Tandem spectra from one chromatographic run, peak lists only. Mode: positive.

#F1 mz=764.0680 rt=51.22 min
88.0720:38 102.0790:100 103.1220:38 118.9460:5 202.1421:13 203.0070:5 229.1091:6 324.8180:5 336.9890:6 414.8610:7 417.4271:5 456.3140:6 461.0630:4 469.0770:5 472.4630:7 483.9630:5 496.8070:5 523.6550:5 527.0041:11 540.5460:5 543.9900:7 553.5460:5 576.5440:6 610.3840:5 612.5170:5 623.1210:5 639.0090:5 659.2191:6

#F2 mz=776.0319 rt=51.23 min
88.0731:100 292.2740:26 386.7791:37 428.6940:24 430.0561:25 440.7200:29 443.8320:20 472.0720:44 482.6660:40 486.8801:49 487.2111:27 498.5741:30 513.1711:19 513.7311:60 514.1600:52 514.4960:31 518.0840:24 540.3450:20 545.8871:45 549.6981:54 550.1320:32 554.5800:23 571.9280:18 582.4590:37 594.8210:27 608.9091:37 718.9980:47 744.1070:24

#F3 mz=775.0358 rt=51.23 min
183.9780:23 314.3260:67 315.3070:84 383.4370:17 383.7940:20 399.9331:28 424.8470:19 425.8631:57 440.8841:27 467.7050:25 468.0660:24 482.9120:51 495.1560:15 509.5091:15 509.9340:100 513.5751:30 514.0361:37 514.9100:18 541.7451:40 542.1060:23 550.8850:16 552.0110:22 563.8721:29 577.8140:63 591.0390:28 604.9860:39 714.9450:63 775.0280:29

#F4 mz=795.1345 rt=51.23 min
102.9960:45 123.1161:17 184.0200:40 224.0080:12 267.2040:9 365.3120:10 398.8981:15 439.8241:10 443.7170:16 466.9760:10 467.8110:24 468.1230:31 480.9900:12 482.8450:16 510.1080:47 510.5881:15 524.0131:12 524.9710:34 551.9550:100 553.1780:11 583.5700:9 583.9970:58 585.5370:10 590.6130:13 613.4310:11 619.0150:11 639.1840:12 656.9180:10

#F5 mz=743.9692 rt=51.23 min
184.0310:24 385.8340:23 400.9630:10 401.8340:15 413.8160:49 428.0211:9 442.8050:14 454.9700:10 455.8900:44 470.9171:39 484.9390:15 496.9250:13 497.2930:14 497.8360:58 511.8260:24 512.5471:23 512.9700:77 526.0890:10 526.7690:27 537.8860:10 539.0410:12 539.9351:100 579.7791:17 620.7920:12 621.8150:84 622.2610:16 661.0110:10 703.0060:13

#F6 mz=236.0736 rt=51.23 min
54.9260:4 56.0181:12 56.9801:83 57.9490:24 59.0271:13 76.9480:5 81.0581:10 84.9171:6 89.0610:7 95.0030:34 104.0220:14 105.0530:10 107.0580:5 119.1330:5 123.1150:6 133.1210:5 136.0391:4 136.9630:7 138.1140:7 141.0190:38 159.0671:9 178.0780:4 179.1170:21 180.0820:100 208.0191:5 218.1810:21 218.9341:85 221.2460:6

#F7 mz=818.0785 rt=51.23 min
184.1220:43 185.0701:12 355.0830:16 356.7030:33 384.8840:34 426.4160:17 426.8520:32 442.6930:18 468.8200:12 483.7860:17 484.9680:11 495.8021:23 510.7380:15 511.2070:21 526.0350:20 526.9310:18 536.7790:11 537.6500:16 538.2360:13 540.3460:9 552.2000:9 552.9630:100 584.9850:18 620.7811:9 621.1500:11 758.0450:17 760.5630:13 790.1320:14

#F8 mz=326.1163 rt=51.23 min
56.9621:11 58.9701:16 71.0040:3 85.0710:3 88.0920:6 89.0660:6 102.0800:3 117.0821:4 120.9620:8 142.0720:5 183.1150:7 242.0310:100 284.0990:5

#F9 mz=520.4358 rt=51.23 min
73.9030:3 88.0850:13 102.0981:100 104.0830:12 158.9880:5 184.1120:23 264.2171:9 298.8260:4 502.1530:5

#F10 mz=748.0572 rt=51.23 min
88.0211:100 102.1260:47 202.1160:6 356.9710:9 360.1960:5 360.8690:5 369.9930:6 405.7810:6 409.7081:7 416.7521:12 428.7460:6 439.1830:8 472.7501:5 473.7870:8 498.4250:6 506.5800:8 533.2361:8 541.0000:6 542.8661:23 546.8960:6 553.6931:12 567.5330:7 592.9970:7 624.6660:17 624.9680:14 671.0120:8 709.5471:7 730.4150:11

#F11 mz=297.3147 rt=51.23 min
55.0000:33 56.9891:24 59.0061:4 68.9490:8 71.0181:10 72.9820:17 74.0831:4 75.0781:9 79.0660:6 81.0321:19 83.0441:15 85.0920:8 90.9901:30 93.0900:7 94.9360:6 97.0970:12 109.0260:4 111.0620:7 133.1390:7 225.0090:33 225.8400:13 226.2260:7 227.0791:100 229.0441:20 279.3091:6 281.0000:15 282.9070:8 283.2801:4

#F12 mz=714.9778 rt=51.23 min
121.0340:21 355.6731:43 382.7120:17 383.7720:76 397.7990:13 398.7870:23 425.7380:84 426.2291:11 439.7890:12 440.6770:45 466.9730:11 467.8730:72 482.7110:19 483.0560:13 493.9530:13 494.8930:9 509.9150:100 513.7550:39 520.8900:17 541.8511:31 542.2260:10 562.9481:14 563.8010:21 577.9660:82 590.9860:13 591.9341:10 605.0490:67 697.2010:13

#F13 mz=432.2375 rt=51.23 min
69.0600:5 72.9000:4 88.0000:6 89.0220:8 99.0531:11 102.0840:13 119.0760:100 129.1030:7 132.9961:14 134.1540:3 135.0251:46 147.0470:4 165.1280:4 166.8400:4 167.9900:3 222.0341:3 264.1530:4 265.2720:7 271.2350:4 302.2570:6 305.2211:4 326.1640:4 343.7250:3 359.8961:4 361.0870:6 361.8221:13 414.1410:3 415.3310:5

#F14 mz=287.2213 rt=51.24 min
56.9870:13 68.9741:30 70.9781:8 73.0660:12 85.0050:8 86.0460:6 93.0610:9 95.0190:11 97.0710:14 98.9950:100 105.0601:6 106.9721:9 109.0050:7 117.0360:16 120.9871:7 125.1141:11 133.1121:15 134.9550:6 147.1100:24 161.0350:22 163.0500:11 173.1601:7 177.1161:6 201.2170:6 213.1421:11 230.8450:7 269.0991:22 270.9500:10

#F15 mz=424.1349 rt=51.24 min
56.9750:14 88.0571:17 89.0251:11 99.1120:100 101.1340:5 120.9200:5 177.1601:3 190.1330:3 239.1830:5 300.2490:4 339.0010:3 352.3011:10 352.7420:3 353.3890:12 354.0040:29 355.6970:5 389.2650:4 396.0030:4 400.7830:3

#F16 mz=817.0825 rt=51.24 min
111.1130:4 125.0700:5 184.0680:100 297.9761:4 328.2251:5 356.0450:4 383.7991:12 384.2750:5 399.8501:6 409.0980:4 441.8690:12 446.7380:6 467.7820:9 468.1720:4 479.1260:6 488.2040:4 509.7330:10 510.0830:5 510.8630:4 523.6120:4 524.8480:9 529.6291:6 550.8691:9 552.0070:14 562.8270:5 584.0960:7 620.7550:7 799.5940:5

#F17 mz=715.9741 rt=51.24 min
383.6520:17 384.7740:28 385.9701:37 398.8170:23 401.7861:24 426.7670:27 427.9250:100 441.7680:18 442.7780:37 469.9481:72 483.8741:24 495.0681:18 495.5870:18 508.8180:19 510.9050:28 511.8550:60 515.6770:30 522.8610:77 526.9530:16 537.9650:24 543.9520:36 550.8151:22 564.7700:27 565.0831:19 566.0500:21 579.9230:39 592.9630:35 606.8481:20

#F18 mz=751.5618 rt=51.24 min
102.0690:8 170.9370:3 184.0060:100 269.0800:4 361.2770:10 392.1530:5

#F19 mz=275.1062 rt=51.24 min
44.9010:10 56.9471:30 68.9361:8 71.0771:9 80.9240:9 83.0690:10 95.0390:10 105.0310:100 109.1340:11 119.0550:10 123.0331:34 132.9660:11 135.0911:12 136.9571:23 147.0410:16 149.1411:20 158.9640:11 163.0801:7 165.1830:9 173.0981:16 175.1091:7 176.8941:9 197.0140:67 205.2110:7 218.1160:9 219.1000:24 231.0391:7 257.0771:23

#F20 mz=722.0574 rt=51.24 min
84.1160:49 101.9801:38 103.0341:30 184.2091:27 202.2510:31 403.9240:34 425.6970:33 431.7061:28 473.7870:43 484.6841:38 497.8120:42 498.8181:36 509.9840:61 511.0690:29 515.9720:34 517.4640:40 518.7480:38 526.9110:100 527.9120:27 537.0090:31 551.6841:31 555.0021:81 569.2670:42 575.4241:38 583.6010:28 597.4980:33 637.7230:53 661.2120:29

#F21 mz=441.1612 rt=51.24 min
58.9541:16 59.9030:7 85.1150:5 88.1031:100 99.0600:72 100.0510:29 101.9921:44 103.1180:5 116.9921:8 123.0491:4 170.8530:5 208.9830:3 285.2780:3 301.2580:3 304.8121:4 341.8640:3 349.9420:5 352.2010:8 353.0431:21 355.7320:8 357.0900:4 370.6680:3 371.4480:19 371.9600:40 389.2310:4 400.0050:9 413.8500:4 424.0361:6

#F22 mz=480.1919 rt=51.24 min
88.1110:30 141.9211:53 149.1350:29 180.0991:35 223.0010:68 225.0740:39 226.9200:57 229.0130:54 239.9480:27 241.1021:91 243.0550:100 283.2941:39 296.9670:28 299.0951:87 300.7770:32 301.1130:31 301.8690:49 303.0430:52 315.1620:32 354.9640:84 356.6550:64 367.8151:37 368.1951:26 370.1581:30 371.0450:41 373.1171:71 434.3940:35 439.0721:30

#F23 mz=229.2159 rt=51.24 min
55.0051:6 56.9260:4 69.0441:17 88.0060:5 100.0321:100 114.0380:13 115.0720:10 150.9991:5

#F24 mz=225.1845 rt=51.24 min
54.8921:100 68.9300:3 79.0540:11 80.9800:33 102.1320:4 105.0041:26 147.0211:5 208.9340:5

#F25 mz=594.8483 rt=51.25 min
220.9841:26 294.2381:25 328.2581:37 341.8240:18 373.7290:32 386.0000:19 386.8350:45 400.6690:59 401.4581:28 412.7540:42 414.7340:24 416.1090:22 428.7280:59 442.6790:45 444.1750:53 456.7310:22 468.6850:26 470.6691:100 484.9290:28 485.4361:22 485.9451:48 498.8610:40 510.0540:20 512.8030:27 548.0600:19 556.9460:18 567.3020:30 576.4250:25

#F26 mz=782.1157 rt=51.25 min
184.1051:100 426.8911:3 510.8771:4 525.8950:7 552.9080:17 584.8890:8

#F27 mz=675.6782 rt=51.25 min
95.0200:7 123.0051:9 135.0520:12 147.1160:13 183.9921:33 356.0961:17 369.3271:77 370.7480:10 382.6570:7 383.7361:89 398.4880:8 398.8550:24 399.6731:9 400.2590:5 424.9290:8 425.8170:63 441.0331:10 441.7751:6 467.8370:58 468.2840:10 482.8570:28 483.7431:6 509.9221:77 523.9930:7 524.8701:34 551.9420:100 583.8441:9 584.2380:8

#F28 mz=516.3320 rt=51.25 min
56.9850:22 85.0810:31 88.1210:100 119.0070:35 120.9840:11 123.0520:7 134.9521:11 145.1490:7 184.1650:10 291.9850:8 318.2870:7 327.0150:9 327.4020:20 344.0010:7 355.2501:67 355.6780:10 369.9070:6 384.8840:7 391.6880:8 402.2510:8 404.4150:8 422.1550:7 443.3780:7 460.0431:7 463.3980:7 481.5680:8 486.3810:8 498.1911:13

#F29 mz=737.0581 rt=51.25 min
74.1030:11 88.0680:13 102.1000:100 103.1010:9 384.7310:31 396.7900:5 400.8840:8 424.7461:5 426.9771:17 441.6771:7 441.9840:14 443.0430:5 468.7090:24 483.8840:13 496.1591:7 510.7671:56 514.8990:8 525.8540:28 538.0270:8 552.0110:6 552.9390:73 571.9471:5 584.9170:20 586.3250:7 619.9990:5 658.9560:20 673.2610:4 677.0500:5

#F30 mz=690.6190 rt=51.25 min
92.9740:4 102.1001:5 106.9581:5 109.0210:11 134.9780:5 147.1400:9 149.0341:6 174.9860:4 184.0420:18 185.0080:5 219.0620:4 233.1921:5 243.2571:10 247.0960:7 257.2490:7 273.0880:4 357.0881:4 359.6981:4 369.3591:100 507.2760:4 527.1000:4 548.9991:15 551.2191:4 554.7390:5 581.0060:7 581.8700:4 592.5350:4 606.1300:5

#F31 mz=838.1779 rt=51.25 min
83.9570:5 102.0260:100 184.0171:12 216.0291:4 226.7540:6 357.1250:4 384.7400:17 400.7460:4 410.9850:4 424.4010:4 458.8700:5 468.9451:17 510.5681:6 510.9680:19 525.0550:5 525.9350:24 544.9910:9 552.7620:15 553.0981:31 554.2920:5 558.4110:7 584.8140:21 585.2531:22 590.5210:5 596.1310:4 642.9700:4 803.3420:5 820.3230:4

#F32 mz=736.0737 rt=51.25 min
74.0750:6 102.1011:100 102.9740:4 348.1350:4 355.9050:3 381.9720:4 383.7231:7 399.7390:6 401.6721:4 412.6501:4 425.8150:4 428.6501:4 440.0041:4 467.2740:6 467.9470:9 469.6640:5 470.8871:5 482.8820:7 509.6701:10 512.8410:5 524.6900:4 525.0260:6 525.7651:7 551.9100:20 556.8680:5 583.2380:4 584.0580:10 676.4150:3

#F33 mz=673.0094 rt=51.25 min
166.0341:13 202.1270:15 326.2460:27 352.6590:19 353.0710:15 356.0700:13 367.3501:11 380.7530:71 422.9590:54 426.3950:12 437.8020:22 438.8881:12 440.5110:9 453.4340:14 464.7901:27 465.1720:9 466.9701:14 478.8500:10 479.7661:10 503.0580:14 506.9610:17 521.9761:27 544.3450:12 548.9301:100 572.2710:28 590.9500:11 594.9150:11 655.0920:9

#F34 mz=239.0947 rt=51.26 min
57.0320:45 58.8901:27 72.0930:20 72.9450:67 84.9810:19 86.0331:19 88.1230:25 89.0580:35 90.9320:44 100.9290:17 102.0600:33 102.9750:45 104.8971:33 111.9561:15 130.0590:31 139.1200:30 142.0000:25 151.9880:21 158.1540:32 162.0831:18 163.9680:20 194.1050:23 200.0210:23 201.0590:15 208.1300:15 212.1291:35 221.8610:88 222.1870:100

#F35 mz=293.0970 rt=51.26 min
57.0190:10 58.9870:18 69.0470:4 101.0411:100 104.9880:4 121.0311:7 123.0630:54 131.1751:4 135.1041:3 148.9450:14 159.0730:4 160.8920:3 165.8730:3 175.0420:3 181.0640:5 196.7690:3 197.1460:4 215.2221:4 233.1530:3 236.9181:6 251.3090:4

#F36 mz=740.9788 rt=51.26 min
179.0590:15 184.0550:100 184.9951:25 226.9180:12 296.2371:13 382.0011:21 393.7200:13 424.5110:35 453.4960:32 467.4290:35 493.9081:34 508.2430:20 508.8290:84 509.3300:16 510.1390:13 513.8990:16 535.5480:31 536.1030:85 541.4951:20 545.6440:14 556.8361:15 578.0520:13 600.9730:18 617.4940:14 617.8441:47 662.4580:13 682.0350:13 698.6580:23

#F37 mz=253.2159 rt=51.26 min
56.9790:100 58.9901:17 68.9980:32 70.9421:21 81.0890:32 84.9690:19 89.1011:20 95.0930:30 97.1150:19 99.0001:71 103.0851:15 105.0900:16 107.0720:15 109.1080:34 111.1460:10 123.1011:28 137.0650:13 141.0831:76 150.9951:11 168.9190:10 179.0960:51 193.0780:16 197.1260:70 211.1100:14 225.1231:22 228.9880:13 235.0381:20 236.0521:11

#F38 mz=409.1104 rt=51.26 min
56.9460:5 71.0990:5 97.0931:12 101.0510:14 115.8560:5 123.1190:5 133.1700:5 145.1490:5 148.9410:6 176.0110:5 210.9200:8 228.9151:100 231.1310:9 239.2170:5 242.9721:7 270.9781:37 275.1550:12 276.7730:5 277.9880:6 286.9800:7 321.2910:7 349.1221:23 351.2841:9 354.7030:18 356.7881:10 382.1331:6 383.0630:6 391.1221:9

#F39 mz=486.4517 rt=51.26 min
58.9880:25 59.9380:89 87.9770:100 90.0000:7 101.0550:8 103.0600:9 111.0610:15 133.1771:9 170.9200:18 182.0300:7 202.0581:43 213.0951:8 214.9150:8 284.2990:12 325.3040:8 356.1581:21 356.9621:13 357.9290:9 358.3040:14 358.7220:29 359.0350:7 397.9560:16 402.2970:8 402.9400:18 429.7130:11 440.1121:10 456.3631:8 468.2000:10

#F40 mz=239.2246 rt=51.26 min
54.8971:11 57.0020:22 58.9890:8 72.9930:46 81.0780:9 82.9870:9 89.0940:32 91.0341:57 95.0841:12 97.0261:10 105.0030:24 109.0240:14 119.0370:9 123.0910:9 133.0710:13 137.0761:13 142.9270:6 147.0170:8 149.0380:12 151.1260:6 157.0401:6 160.9790:6 162.9550:8 182.8611:10 196.9871:5 203.0900:6 211.0740:8 221.0771:100

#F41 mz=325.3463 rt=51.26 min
54.9590:10 56.8921:100 68.9760:59 71.0771:33 80.9740:21 83.0530:37 95.0630:27 97.0080:50 101.1401:11 108.9820:19 111.0480:42 115.9670:10 121.0690:32 122.9400:13 125.0550:14 138.9870:11 157.1940:11 183.1650:29 197.1781:12 205.1780:17 208.9050:13 228.9200:11 238.9521:10 251.3020:10 254.2281:13 264.1320:19 264.8700:17 307.3730:22

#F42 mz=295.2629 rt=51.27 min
57.0080:5 72.9501:21 91.0790:23 225.0211:100 227.0421:15

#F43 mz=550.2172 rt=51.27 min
149.1510:4 166.9831:4 220.9830:6 222.0890:7 223.1461:5 226.1361:3 227.0480:4 228.0371:3 238.9601:5 240.0880:11 241.0211:5 299.9740:4 383.7760:6 384.8250:100 426.8660:63 468.8420:42 510.9571:12

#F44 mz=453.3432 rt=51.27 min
59.9381:4 95.0801:4 111.1360:4 123.0660:4 150.8810:3 156.9851:5 181.2231:5 192.9950:3 207.0371:5 209.1080:22 210.0920:33 213.2331:3 219.1591:3 226.1620:8 239.0920:7 262.7890:5 295.0271:5 306.9171:12 313.0621:5 324.1930:4 329.7791:3 335.3440:3 336.2261:27 357.6780:4 361.2231:4 411.1771:4 435.3510:100 435.7590:3

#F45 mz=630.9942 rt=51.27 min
121.1440:8 264.2780:9 352.3841:11 352.9230:12 356.6680:100 357.0301:40 371.7000:63 372.2650:17 372.7270:26 380.2760:9 382.7680:19 396.8600:14 398.7340:66 399.3780:14 413.9071:23 415.8900:9 422.8300:30 438.0101:9 440.9160:35 455.7371:49 465.1090:12 482.5130:12 482.9751:11 485.4281:11 498.0300:16 507.1080:14 548.7681:16 549.4410:9

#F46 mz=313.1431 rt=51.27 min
56.9180:35 68.9960:17 73.0420:11 81.0640:47 82.0830:12 83.0290:12 91.0830:100 92.0581:62 93.0440:25 95.1010:14 97.0770:25 105.0790:19 111.1300:27 121.0890:64 133.1211:12 139.1120:80 149.0510:80 150.0520:26 150.9720:29 159.1151:14 185.0070:21 187.0160:15 203.1290:83 225.0710:28 226.0910:46 227.1520:31 253.2560:13 255.1270:21

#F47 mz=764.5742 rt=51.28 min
81.1100:9 86.0310:8 102.0620:41 184.0020:100 298.1560:4 339.0941:4 455.6820:3 526.2520:4 586.5740:3 625.4030:6 625.7110:8

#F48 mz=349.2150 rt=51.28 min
56.9730:8 59.9930:6 85.0741:3 91.1140:4 95.0430:6 102.0990:100 112.9591:4 119.0630:5 147.0921:45 149.0320:10 163.0671:3 213.1800:4 228.9031:6 279.0800:3 331.0080:6

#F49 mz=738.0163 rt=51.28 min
74.0090:5 88.0940:17 102.1361:100 103.1050:8 104.0861:3 356.9351:3 401.7131:3 414.6530:5 426.6680:8 427.7641:9 442.8921:7 459.1400:3 469.7780:8 484.0400:4 484.7310:5 492.2190:3 510.7010:3 512.0181:13 526.6940:6 552.7380:4 553.9480:39 555.8830:4 557.0410:4 585.8980:7 620.3550:3 620.8620:5 659.9380:5 689.2241:4

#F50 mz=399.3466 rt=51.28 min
54.9650:6 56.9650:25 71.0451:7 84.9930:8 88.0950:100 95.0701:5 101.1041:11 111.0010:9 129.0830:14 147.1131:8 199.0480:10 200.0270:8 221.0771:13 231.1910:5 239.0641:13 249.2320:20 256.2401:6 267.2171:20 277.2190:13 295.0750:11 300.1111:6 356.3150:6 356.7220:26 357.1890:10 358.7350:21 359.2740:8 372.4230:16 372.8151:31

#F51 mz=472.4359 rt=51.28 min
73.9730:30 88.0450:100 88.9580:29 95.0611:10 165.0520:14 167.0080:17 194.8470:12 212.1590:13 214.2410:12 221.0401:10 230.9910:35 253.2341:13 286.0150:27 322.3800:12 356.8750:27 357.2500:22 360.2590:11 360.7380:12 375.1651:16 379.9120:12 384.9071:11 388.8400:12 397.2991:10 401.3670:11 402.8760:34 403.4460:10 430.8250:18 445.8460:15

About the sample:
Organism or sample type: Homo sapiens
Mass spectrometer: Orbitrap Eclipse
Method: MS/MS in quadrupole linear ion trap
Material: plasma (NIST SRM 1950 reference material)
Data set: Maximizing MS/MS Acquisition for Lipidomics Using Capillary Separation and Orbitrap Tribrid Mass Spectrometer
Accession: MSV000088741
